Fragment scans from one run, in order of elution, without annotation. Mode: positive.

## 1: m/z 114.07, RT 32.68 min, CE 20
70.07 100
114.07 81

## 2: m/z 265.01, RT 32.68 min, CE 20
223.98 65
241.99 45
250.99 100
251.99 40

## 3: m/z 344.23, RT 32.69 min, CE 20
161.06 100

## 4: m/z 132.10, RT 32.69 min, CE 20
86.10 100
89.07 27

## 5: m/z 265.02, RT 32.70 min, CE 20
196.97 19
223.98 71
241.99 53
250.99 100
251.99 33

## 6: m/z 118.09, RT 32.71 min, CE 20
70.07 18
72.08 100

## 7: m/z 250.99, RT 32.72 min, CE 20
196.97 56
223.98 100
241.99 82
250.99 40

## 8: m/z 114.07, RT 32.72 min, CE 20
70.07 100
114.07 79

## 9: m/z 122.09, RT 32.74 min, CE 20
84.05 38
122.10 100

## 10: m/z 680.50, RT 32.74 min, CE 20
607.40 18
663.46 100
664.47 50
665.47 12

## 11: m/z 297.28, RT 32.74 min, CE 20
81.07 100

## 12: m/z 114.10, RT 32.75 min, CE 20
70.07 97
114.07 100

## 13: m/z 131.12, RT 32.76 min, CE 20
86.10 100
131.12 19

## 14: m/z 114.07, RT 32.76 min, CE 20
70.07 94
114.07 100

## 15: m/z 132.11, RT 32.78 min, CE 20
86.10 100

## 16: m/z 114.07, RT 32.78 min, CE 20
70.07 100
114.07 87

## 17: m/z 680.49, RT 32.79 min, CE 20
607.40 19
663.46 100
664.46 40
665.47 11

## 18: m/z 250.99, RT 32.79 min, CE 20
196.97 67
223.98 100
242.00 83
250.99 37

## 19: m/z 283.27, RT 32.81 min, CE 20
73.03 100

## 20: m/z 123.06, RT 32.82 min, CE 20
122.10 100

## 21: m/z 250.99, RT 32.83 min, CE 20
196.97 64
223.98 100
241.99 90
250.99 62

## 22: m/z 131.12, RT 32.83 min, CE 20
84.08 19
86.10 100

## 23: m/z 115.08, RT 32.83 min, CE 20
70.07 65
72.08 100

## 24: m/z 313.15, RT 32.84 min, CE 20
91.06 100
149.03 33
279.24 21
311.21 20

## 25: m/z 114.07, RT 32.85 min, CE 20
70.07 100
114.07 92

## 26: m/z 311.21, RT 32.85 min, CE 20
91.06 100
149.03 35
311.21 40

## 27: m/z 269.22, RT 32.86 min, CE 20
196.97 11
223.98 59
241.99 55
250.99 100
251.99 33

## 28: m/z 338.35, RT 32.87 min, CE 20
90.06 100
338.35 81

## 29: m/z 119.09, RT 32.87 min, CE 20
72.08 100

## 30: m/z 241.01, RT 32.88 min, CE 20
160.10 100

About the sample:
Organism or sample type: Homo sapiens
MS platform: Bruker Impact II QqTOF
Study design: Serum metabolomics of adults with NAFLD-related cirrhosis, grouped as compensated or decompensated at baseline. The study asks whether serum metabolic signatures support gut microbial signatures of hepatic decompensation.
This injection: clinical group: decompensated NAFLD-related cirrhosis; material: serum; method: HILIC; SeQuant ZIC-pHILIC Column; Bruker Impact II QqTOF; chromatography: HILIC; SeQuant ZIC-pHILIC Column
Data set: Cirrhosis-related metabolomics study
